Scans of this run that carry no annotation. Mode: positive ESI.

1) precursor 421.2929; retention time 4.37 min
- >33%: 419.278	421.290
- 8-33%: 403.291	419.245
- <8%: 99.043	107.084	123.035	139.051	139.110	155.097	197.047	283.096	334.684	345.219	360.109	361.236	362.146	379.160

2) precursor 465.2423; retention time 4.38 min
- >33%: 465.244
- 8-33%: 121.999	123.056	133.083	145.085	147.115	249.109	250.110	259.151	284.123	309.201	310.679	334.202	368.205	415.093	444.044	463.243	463.275

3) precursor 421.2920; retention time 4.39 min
- >33%: 419.244	421.290
- 8-33%: 387.232
- <8%: 81.032	123.042	135.078	189.041	196.090	210.103	241.026	248.111	261.049	263.123	329.142	401.268	405.331	415.238	419.312

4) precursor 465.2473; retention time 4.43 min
- >33%: 463.267	465.244
- 8-33%: 231.093	305.177	347.179	427.285	447.251	462.221
- <8%: 85.070	89.063	109.072	125.065	149.012	282.080	284.011	405.264	453.267	462.275

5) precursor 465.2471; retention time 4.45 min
- >33%: 465.248
- 8-33%: 104.034	157.083	171.042	173.090	180.108	219.099	253.108	266.128	278.151	285.020	327.240	366.227	370.259	417.157	431.219	463.218	463.257

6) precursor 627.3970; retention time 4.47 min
- >33%: 624.039
- 8-33%: 90.063	109.108	133.081	176.973	177.112	189.120	209.118	227.924	321.169	423.199	542.034	623.865	624.107	624.354	624.387	625.038	625.291

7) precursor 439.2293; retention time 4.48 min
- >33%: 439.230
- 8-33%: 139.108	141.088	156.010	157.112	177.116	194.027	195.091	233.148	277.201	307.163	312.125	367.015	371.263	423.121	430.311	436.268	437.258

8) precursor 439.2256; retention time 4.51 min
- >33%: 439.231
- 8-33%: 133.085	139.110	167.110	436.268	437.264
- <8%: 96.086	107.080	175.100	190.042	208.062	219.125	295.182	321.157	351.175	401.182	425.238	437.345

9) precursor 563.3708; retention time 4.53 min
- >33%: 561.337	563.370
- 8-33%: 89.058	213.112	525.271	543.297
- <8%: 133.084	177.110	330.118	351.182	358.115	373.189	387.203	400.683	401.207	507.254	561.165	561.263

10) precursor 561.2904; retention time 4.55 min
- >33%: 89.058	124.078	133.084	199.095	213.108	227.128	231.118	237.126	373.182	385.195	387.199	401.222	543.282	557.844	558.348	559.325
- 8-33%: 177.108	527.242

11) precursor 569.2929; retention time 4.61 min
- >33%: 569.292
- 8-33%: 381.187	567.316	567.345
- <8%: 133.086	143.104	155.100	210.115	228.130	247.158	407.253	409.177	410.180	535.332	566.295	566.361	567.272	567.446

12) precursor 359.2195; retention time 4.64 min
- >33%: 359.222
- 8-33%: 125.095	183.136	237.033	280.257	340.229	357.263
- <8%: 114.054	135.127	145.122	153.089	261.187	296.262	301.209	322.218	323.184	323.235	341.235

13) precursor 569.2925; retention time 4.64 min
- >33%: 569.294
- 8-33%: 89.062	116.065	117.078	125.032	143.106	175.112	183.068	197.081	199.114	211.093	265.138	319.178	551.303	556.348	566.375	567.318	567.357

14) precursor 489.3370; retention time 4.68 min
- >33%: 489.340
- 8-33%: 85.064	99.086	109.091	137.116	205.122	209.112	227.130	238.151	245.151	294.103	413.281	434.145	450.290	486.779	487.241	487.276	487.303

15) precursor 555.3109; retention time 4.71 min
- >33%: 555.317
- 8-33%: 85.065	87.045	89.058	135.083	151.082	157.104	195.083	206.093	246.147	251.128	261.081	288.115	467.724	538.326	552.328	553.346	553.659

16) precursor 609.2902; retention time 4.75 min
- >33%: 609.294
- 8-33%: 89.059	133.085	175.115	423.194	607.334
- <8%: 135.087	191.104	209.080	209.112	320.682	419.135	421.193	425.202	436.187	466.205	539.288	606.382

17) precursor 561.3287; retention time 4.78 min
- >33%: 227.128	373.224	387.245	543.324	559.317	561.337
- 8-33%: 97.101	125.094	171.100	213.115	231.118	245.138	369.232	401.219	415.234	525.300	544.320	557.991

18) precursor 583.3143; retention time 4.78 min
- >33%: 583.307
- 8-33%: 581.320
- <8%: 89.058	117.089	133.086	183.084	227.121	301.174	387.226	395.202	407.218	409.222	423.201	424.189	539.311	558.015	580.363	581.374

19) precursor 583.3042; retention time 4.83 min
- >33%: 583.309
- 8-33%: 89.058	133.083	171.136	172.143	211.149	395.205	423.198	424.197	446.255	558.010	580.345	581.294	581.327	581.365	581.407
- <8%: 125.094	399.185

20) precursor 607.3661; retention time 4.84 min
- >33%: 607.368
- 8-33%: 89.061	102.067	209.109	261.117	265.153	393.225	415.241	449.214	562.310	563.011	579.046	604.363	605.365	605.402
- <8%: 177.107	383.744	604.416

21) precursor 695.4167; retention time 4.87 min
- >33%: 695.419
- 8-33%: 146.090	177.118	229.071	692.400	693.382
- <8%: 133.081	175.129	184.072	232.139	316.191	357.204	377.151	379.304	393.236	551.302	587.853	692.044

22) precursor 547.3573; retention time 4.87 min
- >33%: 125.095	359.236	387.238	529.336	545.356
- 8-33%: 97.102	171.099	189.113	217.141	227.127	369.229	371.232	373.221	388.243	511.319	529.281	530.341	545.313

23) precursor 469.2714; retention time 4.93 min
- >33%: 171.139	469.271
- 8-33%: 89.064	102.066	107.082	131.087	161.123	172.134	172.152	178.125	183.098	326.332	373.031	435.293	439.236	466.308	466.758	467.256

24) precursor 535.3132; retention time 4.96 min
- >33%: 533.305	533.361	535.312
- 8-33%: 151.087	171.134	172.142	193.018	197.121	210.114	244.107	249.143	291.113	324.135	435.257	532.292	532.379	533.184	533.672

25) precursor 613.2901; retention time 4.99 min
- >33%: 425.185	611.332	613.294
- 8-33%: 89.059	133.084	177.115	209.049	227.058	301.099	426.201
- <8%: 87.039	245.070	415.162	448.211	453.171	455.235	610.320	610.379

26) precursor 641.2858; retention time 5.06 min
- >33%: 227.127	453.180	641.285
- 8-33%: 173.117	227.059	245.071	454.176	471.189
- <8%: 89.059	131.084	177.112	209.045	261.071	277.113	437.230	469.250	638.344	638.875

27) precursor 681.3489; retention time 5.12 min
- >33%: 679.460	681.341
- 8-33%: 133.085	679.329
- <8%: 115.073	191.117	254.144	268.165	310.199	327.207	411.262	437.210	495.266	505.312	678.401	678.444	679.151	679.374

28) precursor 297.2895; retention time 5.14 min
- >33%: 297.291
- 8-33%: 81.069	182.147	199.148	211.146	253.192	278.213	279.213	279.242
- <8%: 91.050	109.099	129.070	147.075	177.046	195.062	207.142	249.187	287.112

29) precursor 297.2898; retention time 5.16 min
- >33%: 297.289
- 8-33%: 133.098	253.270
- <8%: 96.088	101.060	111.111	113.070	133.061	141.120	166.080	171.097	219.209	222.908	241.088	261.173	277.148	278.199	279.241

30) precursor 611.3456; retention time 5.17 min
- >33%: 611.339
- 8-33%: 89.062	115.073	133.082	144.075	197.196	267.170	292.159	301.176	415.237	423.232	451.247	579.319	588.360	597.329	608.308	609.024	609.327

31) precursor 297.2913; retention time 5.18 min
- >33%: 297.291
- 8-33%: 125.097	141.057	253.269
- <8%: 85.066	107.088	131.004	135.117	150.134	158.994	173.114	176.114	217.204	224.089	233.185	239.107	253.179	279.240

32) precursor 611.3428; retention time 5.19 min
- >33%: 611.343
- 8-33%: 89.060	99.079	102.066	133.086	177.113	179.091	206.124	221.142	227.126	303.170	385.226	446.344	505.299	551.290	599.803	608.429	609.318

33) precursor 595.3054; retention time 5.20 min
- >33%: 89.060	595.311
- 8-33%: 97.062	181.083	589.854	592.357	592.404	593.279	593.334	593.688
- <8%: 102.031	232.136	241.113	265.809	268.904	302.144	404.244	592.677

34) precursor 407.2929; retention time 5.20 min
- >33%: 405.270	407.289
- <8%: 111.075	113.063	125.099	137.094	147.064	159.108	169.088	190.156	213.051	267.119	279.076	295.153	349.168	387.153	396.763	405.210

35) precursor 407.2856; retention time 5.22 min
- >33%: 405.269	407.281
- 8-33%: 184.071	191.178	211.154	388.247	405.225
- <8%: 147.111	177.119	183.092	255.087	257.139	273.153	289.112	306.058	360.997	389.273	391.341

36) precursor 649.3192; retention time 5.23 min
- >33%: 649.321
- 8-33%: 89.060	133.086	147.099	177.109	213.147	642.372	645.661	646.321	647.339	647.401	647.733
- <8%: 115.074	335.215	348.183	645.405	645.789	646.388

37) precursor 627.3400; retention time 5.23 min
- >33%: 624.032
- 8-33%: 131.084	173.122	213.106	221.156	227.126	229.921	246.142	397.222	453.251	541.010	609.327	610.322	623.024	625.318	625.359	625.406	627.339

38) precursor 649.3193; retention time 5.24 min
- >33%: 649.318
- 8-33%: 89.061	133.085	145.108	166.088	209.138	225.142	227.131	249.110	255.066	390.193	438.756	461.236	583.371	614.393	645.730	647.375	647.417

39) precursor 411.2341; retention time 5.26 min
- >33%: 411.237
- 8-33%: 93.070	131.085	133.063	159.122	211.094	225.108	229.078	408.298	409.265	409.312
- <8%: 99.987	119.089	127.010	197.119	261.273	279.018	355.188

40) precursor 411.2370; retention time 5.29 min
- >33%: 411.239
- 8-33%: 99.990	147.114	183.105	202.151	211.108	212.092	296.121	303.163	305.186	370.208	370.259	393.353	403.162	409.276	409.324
- <8%: 114.060	151.066

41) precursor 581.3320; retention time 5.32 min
- >33%: 581.330
- 8-33%: 83.045	134.083	195.098	228.133	254.137	321.205	349.180	349.945	393.225	421.219	443.707	548.334	567.313	578.367	579.293	579.340	579.393

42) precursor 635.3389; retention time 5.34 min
- >33%: 635.344
- 8-33%: 409.216	447.237	633.368	633.407
- <8%: 80.053	86.105	87.039	133.084	285.160	293.159	317.205	319.224	321.183	322.190	335.232	476.234	604.847

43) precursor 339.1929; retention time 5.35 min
- >33%: 321.180	339.190
- 8-33%: 127.063	141.950	178.119	179.040	199.051	239.177	255.167	265.139	277.178	288.100	322.185	324.303	337.105	337.232
- <8%: 95.048	337.675

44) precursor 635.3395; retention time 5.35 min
- >33%: 635.341
- 8-33%: 89.059	133.084	249.111	335.230	633.380
- <8%: 103.075	141.087	163.109	187.110	235.160	320.168	321.183	410.227	447.234	475.231	519.730	632.351

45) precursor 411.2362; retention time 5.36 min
- >33%: 411.232
- 8-33%: 180.120	394.340
- <8%: 89.057	95.046	107.082	109.101	115.083	130.095	173.115	173.135	205.102	211.134	331.017	341.159	351.130	369.140	387.148

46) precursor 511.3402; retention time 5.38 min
- >33%: 511.341
- 8-33%: 89.058	139.071
- <8%: 102.069	109.098	133.087	163.148	181.063	189.166	203.117	227.129	263.126	272.237	293.213	373.097	425.210	471.198	477.283

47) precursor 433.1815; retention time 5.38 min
- >33%: 369.143	387.153	405.163	431.296
- 8-33%: 149.071	201.162	222.974	258.993	351.134	363.141	370.139	388.159	411.165	423.163	423.810	428.171	428.197	431.255

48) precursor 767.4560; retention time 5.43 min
- >33%: 767.455
- 8-33%: 227.204	282.284	323.199	579.350	581.308	611.393	626.341	685.270	763.523	765.447
- <8%: 165.090	199.039	244.138	247.093	382.327	601.325	640.166

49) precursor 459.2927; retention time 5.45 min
- >33%: 459.294
- <8%: 123.086	125.018	176.159	189.113	219.133	285.185	325.263	361.240	375.184	391.192	397.203	421.210	457.211	457.256	457.303	457.327	457.368

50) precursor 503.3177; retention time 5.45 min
- >33%: 350.317	503.320
- 8-33%: 225.097	351.324	501.320
- <8%: 125.042	133.092	141.125	226.103	265.042	271.011	291.232	331.173	441.329	488.269	500.298	500.372	501.275

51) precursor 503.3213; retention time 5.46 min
- >33%: 350.314	503.319
- 8-33%: 199.172	225.098	351.313	501.320
- <8%: 145.052	145.102	181.067	184.074	253.154	269.188	281.289	282.289	345.203	347.174	352.325	487.327

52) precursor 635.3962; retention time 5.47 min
- >33%: 635.398
- 8-33%: 633.350	633.411
- <8%: 85.099	133.087	199.110	206.166	219.164	233.171	235.070	319.224	323.195	391.246	393.206	550.000	569.372	632.450	633.294

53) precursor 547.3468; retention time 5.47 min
- >33%: 547.348
- 8-33%: 157.097	545.305	545.363
- <8%: 163.110	211.120	217.112	245.137	267.133	276.148	289.136	425.193	509.372	527.378	532.300	544.388	544.450	545.775

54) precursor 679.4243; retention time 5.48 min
- >33%: 679.425
- 8-33%: 677.400
- <8%: 81.073	143.082	147.104	160.107	184.072	196.082	198.100	241.151	293.198	367.281	369.204	421.237	507.275	527.117	657.390	675.416

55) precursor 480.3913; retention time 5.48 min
- >33%: 350.315	480.390
- 8-33%: 113.070	199.167	200.104	240.265	281.294	351.131	351.321	478.411
- <8%: 199.127	241.269	282.280	282.301	313.168	352.319	387.156	478.272

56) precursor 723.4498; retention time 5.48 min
- >33%: 723.448
- 8-33%: 171.096	721.423
- <8%: 125.095	187.107	193.776	222.141	243.135	305.678	371.148	395.261	521.357	565.305	685.299	717.423	720.392	720.493	721.481

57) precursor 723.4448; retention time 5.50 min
- >33%: 723.451
- 8-33%: 96.082	133.084	171.096	177.109	179.115	184.075	227.125	275.163	397.217	535.300	545.814	691.470	702.435	720.911	721.349	721.423	721.483

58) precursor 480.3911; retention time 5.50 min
- >33%: 350.315	480.390
- 8-33%: 351.316	478.408
- <8%: 139.079	159.133	165.090	167.073	199.171	200.101	240.267	281.293	282.291	283.173	368.327	387.139	410.165	478.282

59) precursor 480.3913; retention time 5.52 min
- >33%: 350.317	480.391
- 8-33%: 351.321	478.412
- <8%: 133.086	153.136	169.105	200.101	227.202	240.263	281.293	282.301	350.410	368.325	387.157	393.353	477.249	477.288

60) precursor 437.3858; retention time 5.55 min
- >33%: 437.385
- 8-33%: 157.097	435.318	435.368
- <8%: 135.127	139.088	140.081	155.084	158.100	200.139	237.134	307.330	421.275	422.395	435.244

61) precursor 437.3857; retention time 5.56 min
- >33%: 437.385
- 8-33%: 157.096	435.316	435.368
- <8%: 133.093	135.106	139.085	143.083	155.080	158.103	177.117	240.283	255.040	282.282	349.216	351.335	401.258	434.379

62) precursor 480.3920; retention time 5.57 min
- >33%: 350.315	480.391
- 8-33%: 200.104	281.297	351.317	478.417
- <8%: 85.103	115.062	133.086	199.126	201.109	282.297	307.309	324.332	368.326	375.247	403.208	477.300

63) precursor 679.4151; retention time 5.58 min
- >33%: 679.412
- 8-33%: 227.202	477.298	491.315	677.379
- <8%: 89.062	165.120	177.110	247.166	349.184	355.207	371.155	383.159	619.366	641.367	676.405	676.479	677.291

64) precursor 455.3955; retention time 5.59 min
- >33%: 282.278	455.395
- 8-33%: 157.098	174.122	195.182	283.276	453.334
- <8%: 102.070	221.075	227.197	285.115	301.215	318.185	437.306	438.358	452.352	452.782	453.384

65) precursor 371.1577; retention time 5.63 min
- >33%: 371.162
- 8-33%: 91.052	137.129	183.120	201.040	308.993	329.222	346.214	347.210	349.003	369.185
- <8%: 105.069	109.097	125.988	130.048	167.013	329.192	369.321

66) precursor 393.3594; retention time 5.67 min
- >33%: 393.361
- 8-33%: 131.074	281.301	282.291
- <8%: 85.097	113.072	121.054	154.085	203.077	213.123	253.098	298.168	307.351	307.934	351.186	351.310	369.207	377.147

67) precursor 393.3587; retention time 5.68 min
- >33%: 393.360
- 8-33%: 113.072	281.298	282.276	391.227	391.347
- <8%: 97.063	134.078	157.019	209.118	227.058	267.173	301.190	307.317	318.177	359.221	365.222	374.189

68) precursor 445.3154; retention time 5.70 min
- >33%: 445.313
- 8-33%: 365.147	383.157	401.169	419.175
- <8%: 89.055	120.962	166.091	251.159	383.200	392.658	402.297	424.189	425.336	427.336	431.029	442.188	443.297

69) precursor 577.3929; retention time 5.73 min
- >33%: 577.391
- <8%: 87.047	89.059	133.010	171.100	177.107	293.191	337.230	363.223	367.253	371.245	373.261	485.309	557.331	574.347	575.358	575.418	575.453

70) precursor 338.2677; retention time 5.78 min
- >33%: 338.265
- 8-33%: 111.077	113.071	113.103	114.077	125.108	125.128	130.097	156.082	185.029	217.191	263.216	282.275	321.290
- <8%: 151.096	209.127	245.071	336.209

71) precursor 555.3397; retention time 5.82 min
- >33%: 555.341
- 8-33%: 97.110	102.072	155.096	166.090	192.137	260.148	281.175	315.217	353.216	425.249	473.344	536.255	552.330	553.269	553.299	553.348	553.403

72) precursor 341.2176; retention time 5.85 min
- >33%: 282.278
- 8-33%: 283.282	326.303	339.301	341.215
- <8%: 91.055	129.061	161.130

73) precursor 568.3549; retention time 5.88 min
- >33%: 307.263	568.349
- 8-33%: 89.061	133.084	308.268	565.345
- <8%: 85.100	134.089	166.090	177.112	218.098	227.165	309.271	549.377	565.294	565.852	566.307	566.385

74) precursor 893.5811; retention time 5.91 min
- >33%: 893.581
- <8%: 307.261	308.269	325.322	326.324	385.179	595.330	667.358	723.430	779.484	780.479	889.535	889.634	890.560	890.627	891.538	891.605	891.654
